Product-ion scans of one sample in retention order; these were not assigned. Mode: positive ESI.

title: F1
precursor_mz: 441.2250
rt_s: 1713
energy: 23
msms:
- [148.105, 5]
- [176.098, 5]
- [283.290, 5]
- [349.128, 6]
- [441.225, 100]

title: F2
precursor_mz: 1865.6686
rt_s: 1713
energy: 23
msms:
- [163.195, 55]
- [163.983, 53]
- [202.089, 100]
- [296.227, 56]
- [684.374, 59]
- [1198.719, 63]
- [1246.717, 62]
- [1808.966, 59]

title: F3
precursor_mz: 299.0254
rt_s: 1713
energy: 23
msms:
- [65.971, 95]
- [69.936, 100]
- [113.948, 82]
- [118.101, 85]
- [124.094, 79]
- [190.104, 78]
- [195.045, 73]
- [214.987, 84]
- [293.681, 80]

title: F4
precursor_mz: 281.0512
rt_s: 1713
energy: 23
msms:
- [87.985, 58]
- [254.173, 52]
- [271.934, 52]
- [281.052, 100]

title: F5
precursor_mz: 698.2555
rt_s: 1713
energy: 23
msms:
- [221.084, 60]
- [239.095, 57]
- [295.102, 100]
- [317.030, 44]
- [336.042, 43]
- [369.122, 94]

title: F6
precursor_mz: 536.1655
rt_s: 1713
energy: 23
msms:
- [64.039, 33]
- [117.037, 33]
- [172.818, 31]
- [205.118, 32]
- [281.051, 45]
- [299.062, 100]
- [415.036, 65]
- [432.977, 33]
- [503.109, 43]
- [522.801, 36]

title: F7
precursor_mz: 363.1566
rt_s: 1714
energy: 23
msms:
- [232.667, 30]
- [233.055, 45]
- [363.156, 100]

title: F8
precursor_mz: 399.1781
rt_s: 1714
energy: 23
msms:
- [72.074, 3]
- [77.111, 3]
- [275.015, 2]
- [399.178, 100]

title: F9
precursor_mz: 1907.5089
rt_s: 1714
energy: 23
msms:
- [161.348, 92]
- [163.170, 81]
- [256.830, 80]
- [281.145, 79]
- [333.644, 86]
- [610.304, 96]
- [641.124, 90]
- [705.711, 87]
- [750.851, 100]

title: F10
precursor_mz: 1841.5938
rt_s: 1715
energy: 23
msms:
- [167.006, 83]
- [181.740, 78]
- [242.464, 78]
- [263.599, 72]
- [297.200, 74]
- [524.573, 100]
- [608.779, 74]
- [664.500, 84]
- [727.023, 82]
- [760.919, 88]

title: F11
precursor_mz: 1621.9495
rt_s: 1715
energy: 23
msms:
- [154.515, 91]
- [162.964, 78]
- [231.167, 95]
- [254.926, 83]
- [257.481, 81]
- [300.952, 100]
- [516.238, 91]
- [773.795, 86]
- [900.342, 96]

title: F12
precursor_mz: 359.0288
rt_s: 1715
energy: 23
msms:
- [55.950, 96]
- [56.970, 100]
- [66.049, 92]
- [102.071, 86]
- [333.076, 93]

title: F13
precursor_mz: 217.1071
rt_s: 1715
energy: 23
msms:
- [56.004, 20]
- [73.983, 17]
- [102.090, 17]
- [108.843, 20]
- [155.071, 29]
- [208.022, 20]
- [217.106, 100]

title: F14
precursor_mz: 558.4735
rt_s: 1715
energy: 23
msms:
- [64.925, 81]
- [66.131, 78]
- [66.749, 92]
- [73.787, 91]
- [74.558, 85]
- [76.237, 85]
- [80.968, 95]
- [82.501, 100]
- [150.293, 94]
- [418.108, 99]

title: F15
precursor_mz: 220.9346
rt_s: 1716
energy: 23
msms:
- [90.977, 100]
- [108.071, 20]
- [202.137, 21]

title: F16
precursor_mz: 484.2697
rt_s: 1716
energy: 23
msms:
- [56.932, 54]
- [73.920, 50]
- [147.938, 52]
- [192.040, 57]
- [290.918, 62]
- [295.357, 51]
- [398.468, 60]
- [484.275, 100]

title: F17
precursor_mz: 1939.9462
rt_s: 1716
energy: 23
msms:
- [162.639, 71]
- [169.007, 69]
- [201.211, 75]
- [205.856, 75]
- [377.003, 75]
- [662.624, 84]
- [810.152, 77]
- [832.806, 79]
- [1174.871, 82]
- [1378.244, 100]

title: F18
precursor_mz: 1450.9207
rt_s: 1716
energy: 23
msms:
- [158.070, 82]
- [557.314, 100]
- [845.809, 91]
- [907.837, 100]

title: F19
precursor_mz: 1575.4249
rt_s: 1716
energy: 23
msms:
- [170.807, 87]
- [192.296, 94]
- [198.925, 92]
- [207.790, 90]
- [615.677, 96]
- [1137.244, 100]

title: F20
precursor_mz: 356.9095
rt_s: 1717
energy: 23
msms:
- [73.047, 71]
- [91.057, 75]
- [200.951, 73]
- [286.010, 60]
- [287.007, 100]
- [295.009, 60]

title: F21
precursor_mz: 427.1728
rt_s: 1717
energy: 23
msms:
- [109.877, 16]
- [114.099, 16]
- [219.008, 13]
- [427.173, 100]

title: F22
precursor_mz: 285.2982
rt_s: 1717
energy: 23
msms:
- [51.911, 14]
- [52.182, 14]
- [79.810, 15]
- [94.726, 14]
- [110.083, 14]
- [114.650, 14]
- [128.638, 14]
- [145.317, 15]
- [275.377, 15]
- [285.298, 100]

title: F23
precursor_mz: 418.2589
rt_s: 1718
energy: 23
msms:
- [61.911, 82]
- [92.875, 78]
- [173.801, 100]
- [200.206, 76]
- [221.236, 76]
- [328.935, 75]

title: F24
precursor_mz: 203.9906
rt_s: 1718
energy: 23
msms:
- [96.100, 13]
- [111.986, 13]
- [151.813, 11]
- [163.850, 13]
- [177.008, 14]
- [203.990, 100]

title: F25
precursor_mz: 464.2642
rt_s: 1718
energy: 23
msms:
- [151.187, 86]
- [167.804, 94]
- [257.753, 100]
- [323.314, 92]

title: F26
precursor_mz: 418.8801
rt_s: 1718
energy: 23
msms:
- [135.025, 85]
- [170.119, 88]
- [173.050, 100]
- [191.139, 91]
- [302.768, 83]
- [360.042, 98]
- [378.796, 92]

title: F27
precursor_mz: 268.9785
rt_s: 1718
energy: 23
msms:
- [88.057, 94]
- [98.866, 100]
- [111.033, 88]
- [139.078, 99]
- [202.894, 92]

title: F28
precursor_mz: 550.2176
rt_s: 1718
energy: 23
msms:
- [58.914, 83]
- [61.967, 74]
- [107.064, 93]
- [261.022, 91]
- [261.328, 95]
- [433.847, 100]
- [442.973, 92]
- [473.076, 97]
- [514.810, 85]

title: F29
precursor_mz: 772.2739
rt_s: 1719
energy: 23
msms:
- [87.118, 80]
- [88.978, 100]
- [104.119, 82]
- [171.951, 88]
- [204.796, 77]
- [345.997, 83]
- [532.444, 93]
- [540.231, 94]
- [680.519, 84]
- [703.696, 91]

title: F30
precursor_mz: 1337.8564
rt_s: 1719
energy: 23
msms:
- [191.120, 84]
- [380.339, 85]
- [814.907, 94]
- [1145.653, 100]
- [1249.043, 90]
- [1335.151, 94]

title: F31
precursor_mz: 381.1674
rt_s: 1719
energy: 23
msms:
- [111.940, 8]
- [285.754, 7]
- [303.148, 7]
- [381.167, 100]

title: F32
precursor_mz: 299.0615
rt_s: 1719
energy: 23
msms:
- [78.887, 45]
- [87.947, 55]
- [172.860, 62]
- [175.011, 57]
- [179.190, 56]
- [225.128, 62]
- [264.966, 51]
- [299.063, 100]

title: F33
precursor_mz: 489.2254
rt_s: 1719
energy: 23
msms:
- [99.047, 9]
- [138.936, 8]
- [215.770, 8]
- [348.820, 9]
- [378.843, 9]
- [396.767, 8]
- [489.225, 100]

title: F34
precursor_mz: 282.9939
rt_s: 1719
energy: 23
msms:
- [51.611, 91]
- [63.197, 98]
- [70.408, 90]
- [72.468, 100]
- [74.626, 96]
- [107.062, 88]
- [115.157, 87]
- [130.821, 93]
- [136.707, 99]
- [137.155, 97]

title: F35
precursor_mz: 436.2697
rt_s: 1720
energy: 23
msms:
- [55.194, 80]
- [82.255, 80]
- [104.708, 99]
- [137.412, 75]
- [185.121, 75]
- [193.341, 80]
- [233.051, 78]
- [267.678, 78]
- [308.570, 100]
- [429.562, 80]

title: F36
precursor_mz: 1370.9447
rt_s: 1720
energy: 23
msms:
- [160.055, 86]
- [328.853, 90]
- [393.365, 100]
- [527.046, 93]
- [639.275, 75]
- [722.022, 94]

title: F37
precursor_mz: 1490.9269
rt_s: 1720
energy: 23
msms:
- [158.021, 85]
- [427.353, 82]
- [539.961, 85]
- [968.431, 100]
- [1054.793, 94]

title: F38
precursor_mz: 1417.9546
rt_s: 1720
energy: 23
msms:
- [154.097, 79]
- [157.022, 78]
- [237.763, 80]
- [361.790, 75]
- [478.499, 86]
- [569.237, 94]
- [639.125, 100]
- [882.494, 95]
- [927.474, 80]
- [1107.292, 94]

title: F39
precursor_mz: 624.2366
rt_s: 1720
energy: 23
msms:
- [88.978, 22]
- [108.045, 18]
- [109.941, 17]
- [203.085, 100]
- [239.095, 29]
- [295.104, 36]

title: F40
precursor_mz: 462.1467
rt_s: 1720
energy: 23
msms:
- [50.244, 93]
- [59.373, 96]
- [77.664, 92]
- [145.063, 95]
- [148.915, 94]
- [187.548, 97]
- [202.518, 89]
- [213.497, 100]
- [221.327, 98]
- [423.590, 96]

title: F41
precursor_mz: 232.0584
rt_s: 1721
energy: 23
msms:
- [88.978, 15]
- [139.049, 13]
- [145.098, 14]
- [174.148, 13]
- [214.134, 12]
- [223.164, 13]
- [232.058, 100]

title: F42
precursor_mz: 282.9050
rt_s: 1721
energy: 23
msms:
- [54.545, 80]
- [56.816, 73]
- [71.661, 82]
- [89.721, 74]
- [94.143, 72]
- [103.554, 79]
- [153.276, 100]
- [166.347, 92]
- [205.446, 79]
- [239.626, 78]

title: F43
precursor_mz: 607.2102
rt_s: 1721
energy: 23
msms:
- [83.970, 100]
- [103.961, 84]
- [109.879, 81]
- [122.917, 95]
- [168.806, 89]
- [228.901, 79]
- [463.658, 96]
- [534.665, 83]

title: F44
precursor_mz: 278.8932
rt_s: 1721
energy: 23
msms:
- [89.898, 99]
- [113.070, 100]

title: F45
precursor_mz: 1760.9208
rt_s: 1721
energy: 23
msms:
- [259.339, 94]
- [306.672, 88]
- [404.592, 94]
- [548.844, 76]
- [629.375, 100]
- [682.869, 84]

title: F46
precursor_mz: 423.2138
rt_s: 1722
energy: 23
msms:
- [53.035, 12]
- [126.876, 15]
- [164.972, 12]
- [188.218, 13]
- [215.928, 13]
- [241.842, 13]
- [249.168, 13]
- [354.330, 13]
- [404.705, 15]
- [423.213, 100]

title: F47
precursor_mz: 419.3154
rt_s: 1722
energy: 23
msms:
- [70.055, 82]
- [183.233, 100]
- [212.839, 79]
- [315.895, 96]
- [408.260, 85]

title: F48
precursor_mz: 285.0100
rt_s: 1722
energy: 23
msms:
- [73.095, 81]
- [145.881, 86]
- [169.053, 100]
- [210.089, 86]

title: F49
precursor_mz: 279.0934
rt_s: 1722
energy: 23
msms:
- [101.097, 27]
- [104.071, 25]
- [121.842, 27]
- [190.905, 28]
- [244.757, 32]
- [279.093, 100]

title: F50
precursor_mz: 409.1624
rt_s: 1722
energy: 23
msms:
- [68.882, 23]
- [88.978, 30]
- [98.092, 24]
- [109.882, 21]
- [125.113, 24]
- [208.089, 24]
- [241.114, 22]
- [272.219, 22]
- [399.934, 25]
- [409.163, 100]

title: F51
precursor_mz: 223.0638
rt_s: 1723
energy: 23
msms:
- [53.941, 14]
- [67.048, 13]
- [70.917, 14]
- [199.217, 13]
- [223.064, 100]

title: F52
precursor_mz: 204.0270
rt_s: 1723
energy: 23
msms:
- [49.993, 11]
- [202.066, 18]
- [204.027, 100]

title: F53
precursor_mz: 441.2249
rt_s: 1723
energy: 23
msms:
- [51.038, 6]
- [53.013, 5]
- [76.002, 6]
- [277.052, 5]
- [441.224, 100]

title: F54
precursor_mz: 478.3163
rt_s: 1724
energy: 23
msms:
- [62.053, 78]
- [74.049, 71]
- [89.889, 86]
- [108.939, 81]
- [110.150, 91]
- [285.879, 75]
- [396.981, 80]
- [405.500, 86]
- [441.717, 93]
- [473.102, 100]

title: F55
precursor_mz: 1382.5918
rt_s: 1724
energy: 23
msms:
- [143.953, 80]
- [206.967, 79]
- [389.947, 86]
- [788.037, 100]
- [833.950, 98]
- [1158.197, 87]

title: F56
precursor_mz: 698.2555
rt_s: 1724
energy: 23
msms:
- [73.974, 35]
- [101.964, 45]
- [221.085, 62]
- [239.095, 67]
- [295.104, 100]
- [369.122, 100]
- [454.967, 38]
- [531.837, 41]
- [553.551, 34]
- [587.159, 33]

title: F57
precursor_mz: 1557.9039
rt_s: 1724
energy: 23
msms:
- [150.922, 81]
- [189.144, 97]
- [193.474, 85]
- [319.425, 94]
- [366.386, 100]
- [702.121, 87]
- [943.304, 99]

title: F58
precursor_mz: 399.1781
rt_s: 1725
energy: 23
msms:
- [116.125, 2]
- [137.098, 3]
- [164.937, 3]
- [174.023, 2]
- [399.178, 100]

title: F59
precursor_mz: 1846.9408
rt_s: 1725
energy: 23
msms:
- [203.173, 86]
- [267.233, 81]
- [294.757, 73]
- [747.418, 85]
- [993.319, 89]
- [1619.197, 100]

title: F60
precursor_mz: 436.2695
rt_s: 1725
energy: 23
msms:
- [108.675, 86]
- [111.255, 94]
- [140.352, 87]
- [173.133, 100]
- [342.328, 90]
- [410.325, 88]

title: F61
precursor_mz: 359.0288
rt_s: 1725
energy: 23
msms:
- [67.136, 86]
- [117.044, 100]
- [163.695, 80]
- [206.754, 83]
- [298.829, 93]
- [327.500, 95]

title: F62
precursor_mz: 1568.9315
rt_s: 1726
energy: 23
msms:
- [183.557, 77]
- [184.785, 85]
- [192.538, 81]
- [196.486, 94]
- [209.699, 90]
- [245.715, 95]
- [292.981, 100]
- [334.951, 86]
- [559.164, 96]
- [1165.233, 93]

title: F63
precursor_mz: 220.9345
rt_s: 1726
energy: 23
msms:
- [57.840, 22]
- [90.977, 100]
- [123.313, 23]
- [174.461, 20]
- [217.591, 19]

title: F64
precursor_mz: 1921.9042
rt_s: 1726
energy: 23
msms:
- [152.163, 73]
- [161.114, 73]
- [187.899, 76]
- [194.279, 80]
- [315.702, 77]
- [513.238, 97]
- [840.334, 75]
- [1014.477, 94]
- [1129.382, 88]
- [1354.729, 100]

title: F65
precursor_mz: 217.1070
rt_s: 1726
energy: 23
msms:
- [61.083, 14]
- [75.910, 17]
- [87.871, 16]
- [155.071, 20]
- [173.081, 18]
- [217.107, 100]

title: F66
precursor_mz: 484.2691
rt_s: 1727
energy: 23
msms:
- [88.978, 100]
- [95.916, 82]
- [228.146, 72]
- [238.226, 77]
- [397.256, 84]
- [408.942, 88]

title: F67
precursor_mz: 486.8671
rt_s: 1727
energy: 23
msms:
- [56.646, 84]
- [94.825, 83]
- [110.450, 80]
- [116.096, 78]
- [141.603, 87]
- [160.225, 83]
- [186.625, 84]
- [282.560, 100]
- [307.168, 85]
- [410.629, 83]

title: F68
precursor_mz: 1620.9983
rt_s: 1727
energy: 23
msms:
- [157.370, 100]
- [205.383, 75]
- [359.967, 76]
- [780.519, 88]
- [1100.719, 84]

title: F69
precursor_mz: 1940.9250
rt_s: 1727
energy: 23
msms:
- [200.304, 100]
- [330.461, 98]
- [371.822, 89]
- [393.619, 86]
- [458.591, 83]
- [687.211, 95]
- [983.201, 83]
- [988.797, 88]
- [1162.230, 92]

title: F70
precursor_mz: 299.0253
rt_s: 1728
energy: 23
msms:
- [60.006, 86]
- [70.082, 100]
- [111.072, 87]
- [113.136, 80]

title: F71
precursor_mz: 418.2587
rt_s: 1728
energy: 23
msms:
- [59.888, 86]
- [67.921, 99]
- [76.933, 96]
- [92.895, 100]
- [99.000, 94]
- [399.064, 92]

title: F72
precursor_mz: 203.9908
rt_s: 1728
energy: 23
msms:
- [55.182, 14]
- [73.475, 15]
- [75.396, 15]
- [77.162, 15]
- [95.137, 15]
- [115.742, 15]
- [120.215, 17]
- [175.995, 14]
- [200.328, 15]
- [203.991, 100]

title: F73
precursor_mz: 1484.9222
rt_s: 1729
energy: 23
msms:
- [209.991, 92]
- [320.267, 88]
- [385.883, 89]
- [454.427, 90]
- [498.248, 90]
- [514.344, 93]
- [528.816, 87]
- [1103.274, 86]
- [1201.327, 100]
- [1306.223, 98]

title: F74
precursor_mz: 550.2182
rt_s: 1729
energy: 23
msms:
- [67.030, 95]
- [103.987, 88]
- [145.914, 98]
- [167.890, 99]
- [200.093, 98]
- [222.151, 100]
- [310.861, 88]
- [326.910, 92]

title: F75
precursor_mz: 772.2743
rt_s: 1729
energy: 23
msms:
- [194.158, 86]
- [219.103, 73]
- [324.983, 80]
- [492.072, 83]
- [649.747, 91]
- [756.558, 100]

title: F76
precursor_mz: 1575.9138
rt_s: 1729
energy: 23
msms:
- [184.800, 85]
- [194.937, 78]
- [302.164, 87]
- [439.237, 87]
- [877.417, 100]
- [1253.962, 98]
- [1344.565, 85]
- [1368.980, 94]
- [1424.698, 85]

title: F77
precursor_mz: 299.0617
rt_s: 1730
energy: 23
msms:
- [59.014, 67]
- [134.176, 69]
- [163.919, 62]
- [169.909, 58]
- [249.869, 52]
- [299.061, 100]

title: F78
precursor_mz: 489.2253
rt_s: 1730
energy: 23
msms:
- [112.087, 8]
- [361.012, 9]
- [415.934, 10]
- [418.998, 9]
- [483.805, 9]
- [489.225, 100]

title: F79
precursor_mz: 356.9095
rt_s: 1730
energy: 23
msms:
- [66.982, 48]
- [73.047, 67]
- [91.058, 78]
- [99.995, 52]
- [100.037, 54]
- [106.895, 49]
- [146.975, 58]
- [219.979, 49]
- [256.798, 48]
- [287.008, 100]

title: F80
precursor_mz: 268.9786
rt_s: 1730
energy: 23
msms:
- [59.141, 80]
- [59.924, 78]
- [61.468, 100]
- [70.339, 90]
- [105.398, 95]
- [117.967, 83]
- [119.287, 99]
- [181.929, 85]

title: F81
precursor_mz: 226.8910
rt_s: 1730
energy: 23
msms:
- [62.349, 86]
- [66.124, 78]
- [71.047, 79]
- [74.818, 95]
- [89.193, 80]
- [90.612, 78]
- [97.977, 75]
- [110.509, 80]
- [130.592, 100]
- [196.318, 88]

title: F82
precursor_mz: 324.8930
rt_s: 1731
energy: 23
msms:
- [54.246, 16]
- [64.237, 17]
- [132.253, 17]
- [133.105, 19]
- [143.739, 16]
- [203.085, 100]
- [293.268, 17]

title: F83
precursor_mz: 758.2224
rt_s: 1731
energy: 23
msms:
- [239.096, 20]
- [281.051, 33]
- [295.103, 13]
- [299.062, 100]
- [355.070, 43]
- [359.028, 42]
- [415.037, 42]
- [429.089, 66]
- [503.108, 59]
- [758.224, 13]

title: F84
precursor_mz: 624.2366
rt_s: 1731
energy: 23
msms:
- [72.275, 100]
- [80.652, 91]
- [81.679, 88]
- [101.752, 79]
- [107.214, 79]
- [146.550, 85]
- [189.298, 76]
- [280.460, 86]
- [295.104, 83]
- [339.941, 99]

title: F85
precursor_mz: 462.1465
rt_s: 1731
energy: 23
msms:
- [53.706, 70]
- [55.261, 100]
- [62.522, 74]
- [74.353, 75]
- [92.764, 78]
- [137.172, 74]
- [146.252, 75]
- [164.217, 78]
- [220.202, 69]
- [256.994, 71]

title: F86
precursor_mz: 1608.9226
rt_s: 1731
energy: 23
msms:
- [279.808, 92]
- [573.778, 81]
- [635.334, 78]
- [1173.005, 100]
- [1182.204, 90]

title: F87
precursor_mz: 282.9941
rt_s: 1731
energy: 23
msms:
- [77.023, 100]
- [81.510, 74]
- [83.697, 78]
- [87.889, 75]
- [102.723, 89]
- [119.407, 84]
- [121.756, 93]
- [212.048, 98]

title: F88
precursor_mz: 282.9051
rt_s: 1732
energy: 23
msms:
- [52.927, 100]
- [137.884, 81]
- [192.059, 75]

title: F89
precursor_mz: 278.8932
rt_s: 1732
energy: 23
msms:
- [54.537, 74]
- [146.099, 80]
- [162.589, 85]
- [172.256, 74]
- [191.245, 68]
- [191.366, 85]
- [207.418, 100]

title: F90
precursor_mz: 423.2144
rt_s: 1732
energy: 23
msms:
- [97.042, 14]
- [100.091, 13]
- [109.030, 14]
- [225.975, 16]
- [423.214, 100]

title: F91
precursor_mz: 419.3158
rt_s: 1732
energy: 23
msms:
- [64.955, 100]
- [92.027, 95]
- [129.926, 94]
- [141.102, 90]
- [189.196, 81]
- [344.374, 93]

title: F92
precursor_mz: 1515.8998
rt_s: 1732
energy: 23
msms:
- [202.088, 100]
- [253.320, 67]
- [458.071, 65]
- [628.343, 80]
- [630.290, 71]
- [683.921, 69]
- [719.965, 76]
- [795.380, 74]
- [1221.987, 66]
- [1462.194, 87]

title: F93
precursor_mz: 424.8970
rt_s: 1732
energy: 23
msms:
- [202.089, 100]
- [238.263, 54]
- [240.863, 66]
- [321.752, 64]
- [374.740, 54]

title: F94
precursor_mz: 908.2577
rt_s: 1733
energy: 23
msms:
- [200.860, 83]
- [205.808, 75]
- [286.839, 80]
- [419.795, 100]
- [589.895, 80]
- [666.561, 87]

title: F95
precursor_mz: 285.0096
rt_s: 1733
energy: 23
msms:
- [63.036, 89]
- [78.891, 90]
- [82.031, 96]
- [85.036, 100]

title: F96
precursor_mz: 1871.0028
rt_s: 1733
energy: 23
msms:
- [156.238, 87]
- [165.510, 100]
- [269.276, 91]
- [283.962, 82]
- [290.827, 77]
- [453.593, 95]
- [500.792, 90]
- [695.226, 93]
- [1504.660, 95]

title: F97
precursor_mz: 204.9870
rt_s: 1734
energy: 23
msms:
- [65.889, 9]
- [76.029, 10]
- [86.066, 11]
- [88.978, 15]
- [204.987, 100]

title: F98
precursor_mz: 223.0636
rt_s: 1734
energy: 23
msms:
- [54.485, 15]
- [54.487, 14]
- [55.535, 15]
- [59.878, 15]
- [67.955, 15]
- [80.381, 13]
- [92.411, 14]
- [100.452, 18]
- [140.786, 15]
- [223.063, 100]

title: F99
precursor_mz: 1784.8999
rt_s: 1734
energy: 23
msms:
- [220.650, 84]
- [286.769, 74]
- [545.005, 79]
- [594.042, 98]
- [647.139, 89]
- [798.390, 88]
- [1391.622, 100]

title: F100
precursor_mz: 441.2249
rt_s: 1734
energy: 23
msms:
- [71.086, 4]
- [205.764, 5]
- [214.056, 5]
- [431.930, 4]
- [441.224, 100]

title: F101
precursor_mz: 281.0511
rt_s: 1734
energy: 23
msms:
- [82.945, 66]
- [104.036, 56]
- [116.033, 63]
- [281.051, 100]

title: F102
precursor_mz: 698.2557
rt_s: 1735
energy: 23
msms:
- [79.114, 74]
- [93.082, 66]
- [94.941, 65]
- [114.934, 66]
- [239.096, 100]
- [295.104, 78]
- [333.101, 77]
- [377.077, 64]

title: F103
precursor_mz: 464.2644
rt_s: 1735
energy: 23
msms:
- [59.040, 100]
- [69.075, 66]
- [258.028, 83]
- [264.924, 71]
- [301.963, 79]
- [459.932, 78]

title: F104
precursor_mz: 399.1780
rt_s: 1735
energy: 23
msms:
- [54.511, 2]
- [75.682, 3]
- [81.865, 3]
- [161.612, 3]
- [169.223, 2]
- [181.717, 3]
- [205.122, 2]
- [219.112, 3]
- [228.704, 3]
- [399.178, 100]

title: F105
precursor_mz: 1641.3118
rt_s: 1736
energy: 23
msms:
- [155.010, 77]
- [167.140, 76]
- [250.355, 72]
- [320.479, 72]
- [344.091, 81]
- [444.115, 81]
- [587.073, 75]
- [825.369, 81]
- [1049.773, 100]
- [1421.289, 96]

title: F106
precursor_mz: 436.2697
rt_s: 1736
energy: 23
msms:
- [52.163, 96]
- [62.164, 90]
- [89.965, 89]
- [200.649, 99]
- [228.934, 97]
- [405.086, 100]

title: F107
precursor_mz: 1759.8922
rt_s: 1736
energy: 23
msms:
- [206.610, 88]
- [229.613, 100]

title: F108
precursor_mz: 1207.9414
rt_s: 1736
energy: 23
msms:
- [150.899, 84]
- [572.853, 81]
- [617.613, 100]
- [662.282, 83]
- [665.086, 79]
- [697.950, 81]
- [908.537, 81]
- [1026.280, 84]
- [1097.301, 98]
- [1110.019, 90]

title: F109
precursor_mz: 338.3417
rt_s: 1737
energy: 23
msms:
- [64.921, 27]
- [83.046, 27]
- [83.984, 25]
- [114.049, 26]
- [190.789, 25]
- [338.341, 100]

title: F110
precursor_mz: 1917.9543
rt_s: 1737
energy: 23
msms:
- [312.105, 80]
- [403.597, 87]
- [438.079, 93]
- [518.010, 81]
- [582.997, 81]
- [607.214, 100]
- [1132.687, 99]
- [1407.148, 88]

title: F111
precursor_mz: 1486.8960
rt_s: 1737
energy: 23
msms:
- [153.078, 71]
- [331.898, 77]
- [387.049, 81]
- [528.484, 100]
- [639.799, 87]
- [742.719, 86]
- [755.216, 85]
- [755.886, 77]
- [928.946, 87]
- [1231.036, 82]

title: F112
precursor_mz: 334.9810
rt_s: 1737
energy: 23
msms:
- [58.109, 57]
- [74.502, 56]
- [74.733, 52]
- [88.978, 57]
- [122.208, 57]
- [128.178, 53]
- [144.523, 58]
- [205.023, 100]
- [218.396, 57]
- [322.542, 52]

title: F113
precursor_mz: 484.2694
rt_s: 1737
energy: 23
msms:
- [273.292, 59]
- [310.884, 59]
- [476.166, 54]
- [484.274, 100]

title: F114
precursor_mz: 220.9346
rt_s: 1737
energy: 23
msms:
- [90.977, 100]
- [147.183, 21]
- [203.106, 22]
- [212.888, 22]
- [218.107, 25]

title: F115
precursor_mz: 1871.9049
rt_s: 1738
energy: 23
msms:
- [202.089, 100]
- [231.176, 53]
- [442.964, 51]
- [604.660, 53]
- [749.705, 57]
- [1072.573, 60]

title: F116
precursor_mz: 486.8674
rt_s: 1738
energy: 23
msms:
- [89.913, 95]
- [95.009, 93]
- [139.898, 83]
- [185.780, 88]
- [400.480, 94]
- [436.178, 100]
- [470.160, 100]

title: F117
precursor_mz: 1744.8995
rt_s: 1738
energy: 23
msms:
- [156.892, 88]
- [164.867, 89]
- [202.450, 84]
- [212.929, 80]
- [262.281, 100]
- [494.863, 81]
- [535.069, 86]
- [633.848, 94]
- [927.253, 88]
- [1376.258, 95]

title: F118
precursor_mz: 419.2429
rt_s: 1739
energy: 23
msms:
- [107.053, 71]
- [154.925, 92]
- [184.879, 82]
- [214.000, 71]
- [327.716, 77]
- [397.227, 100]
- [409.845, 91]

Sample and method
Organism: Homo sapiens
Mass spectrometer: Thermo Orbitrap Exploris 240
Sample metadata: time: 24 hours post infection; strain: HFF-hTERT fibroblasts; material: cultured fibroblast cells; treatment: mock infection; sample source: Primary human fibroblast cells (HFF); chromatography: Reversed phase; Phenomenex Kinetex C18 (100 x 2.1mm,2.6um)
Title: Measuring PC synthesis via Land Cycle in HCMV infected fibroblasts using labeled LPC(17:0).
